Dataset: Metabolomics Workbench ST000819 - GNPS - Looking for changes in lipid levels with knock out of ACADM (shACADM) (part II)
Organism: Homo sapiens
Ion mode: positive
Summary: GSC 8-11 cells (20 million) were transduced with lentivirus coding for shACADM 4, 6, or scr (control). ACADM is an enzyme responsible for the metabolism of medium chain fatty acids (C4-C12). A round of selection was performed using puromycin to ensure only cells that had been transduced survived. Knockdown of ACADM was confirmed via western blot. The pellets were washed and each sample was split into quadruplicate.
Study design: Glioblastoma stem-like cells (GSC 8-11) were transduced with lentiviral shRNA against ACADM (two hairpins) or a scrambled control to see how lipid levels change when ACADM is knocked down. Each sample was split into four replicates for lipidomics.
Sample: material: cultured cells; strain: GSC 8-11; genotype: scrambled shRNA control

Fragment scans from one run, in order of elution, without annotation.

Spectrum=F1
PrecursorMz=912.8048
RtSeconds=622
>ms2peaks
563.4953 [3]
565.5259 [3]
589.5087 [2]
591.5298 [6]
606.8492 [2]
607.8495 [29]
608.8585 [41]
609.8635 [39]
610.8676 [32]
611.8741 [21]
612.8797 [11]
613.5142 [5]
613.8925 [6]
625.5217 [4]
627.5300 [2]
639.5331 [5]
653.5525 [2]
895.7668 [9]
912.7944 [100]

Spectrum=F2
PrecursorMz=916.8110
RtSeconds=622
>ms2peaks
610.8725 [6]
611.8770 [76]
612.8826 [100]
613.8893 [49]
614.8932 [5]
916.8178 [7]

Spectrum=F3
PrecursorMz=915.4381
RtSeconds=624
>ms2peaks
609.8663 [17]
610.8702 [96]
611.8766 [100]
612.8826 [76]
613.8894 [38]
614.8928 [6]

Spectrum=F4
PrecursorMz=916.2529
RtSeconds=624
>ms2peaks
610.8719 [19]
611.8760 [100]
612.8829 [94]
613.8891 [55]
614.8942 [8]

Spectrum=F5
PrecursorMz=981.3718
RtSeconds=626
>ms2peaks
88.1139 [9]
355.0703 [2]
696.4893 [2]
921.2731 [2]
921.2968 [5]
922.2878 [7]
922.3144 [4]
923.3014 [34]
964.7110 [1]
978.2159 [2]
981.3822 [100]

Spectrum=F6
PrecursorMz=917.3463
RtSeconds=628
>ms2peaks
611.8784 [4]
612.8842 [46]
613.8911 [27]
614.8930 [2]
917.3429 [100]

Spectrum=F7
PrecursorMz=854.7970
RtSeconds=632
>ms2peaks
549.5009 [1]
550.4835 [1]
551.5010 [5]
552.4848 [1]
552.5065 [4]
553.5043 [8]
554.5094 [9]
555.5013 [2]
555.5288 [4]
577.5200 [4]
578.5148 [4]
578.5354 [1]
579.5236 [11]
580.5262 [17]
581.5334 [15]
582.5491 [3]
583.5403 [1]
607.5757 [1]
608.5583 [1]
819.6601 [1]
837.7136 [1]
854.7940 [100]

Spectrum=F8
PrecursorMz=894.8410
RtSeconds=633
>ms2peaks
59.0657 [1]
88.0758 [1]
88.1133 [9]
269.2271 [1]
324.0840 [1]
325.0939 [1]
576.3849 [2]
577.3769 [2]
578.5164 [1]
593.3673 [1]
611.4852 [1]
623.4922 [4]
637.5189 [2]
817.6554 [1]
829.6622 [6]
847.6537 [1]
859.7097 [11]
877.7003 [2]
877.7479 [2]
894.8386 [100]

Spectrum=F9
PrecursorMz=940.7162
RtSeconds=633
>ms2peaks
315.2661 [4]
327.2936 [4]
563.5097 [5]
565.5204 [10]
589.5175 [6]
591.5311 [22]
603.5279 [6]
613.5125 [4]
615.5323 [7]
617.5534 [14]
627.5386 [9]
641.5526 [35]
643.5612 [6]
653.5483 [25]
655.5627 [9]
667.5651 [12]
669.5767 [6]
681.5902 [5]
855.7405 [62]
882.7643 [40]
923.8046 [41]
940.7126 [100]

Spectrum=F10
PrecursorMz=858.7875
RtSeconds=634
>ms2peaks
315.2717 [1]
509.4914 [23]
535.5064 [12]
537.5220 [9]
559.5097 [5]
561.5222 [5]
563.5373 [9]
573.4825 [4]
575.5045 [4]
585.5206 [15]
587.5381 [19]
589.5512 [5]
599.5019 [9]
600.5098 [2]
601.5117 [6]
613.5510 [16]
841.7620 [28]
858.7828 [100]

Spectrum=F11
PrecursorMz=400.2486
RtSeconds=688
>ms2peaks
88.1131 [100]
102.1286 [10]
132.1375 [5]
271.1552 [12]
365.3384 [7]
400.2487 [68]

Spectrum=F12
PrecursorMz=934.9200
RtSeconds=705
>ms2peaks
551.5022 [6]
565.5169 [8]
635.6286 [12]
647.6326 [45]
661.6477 [100]
675.6638 [17]
917.8859 [18]
934.9150 [98]
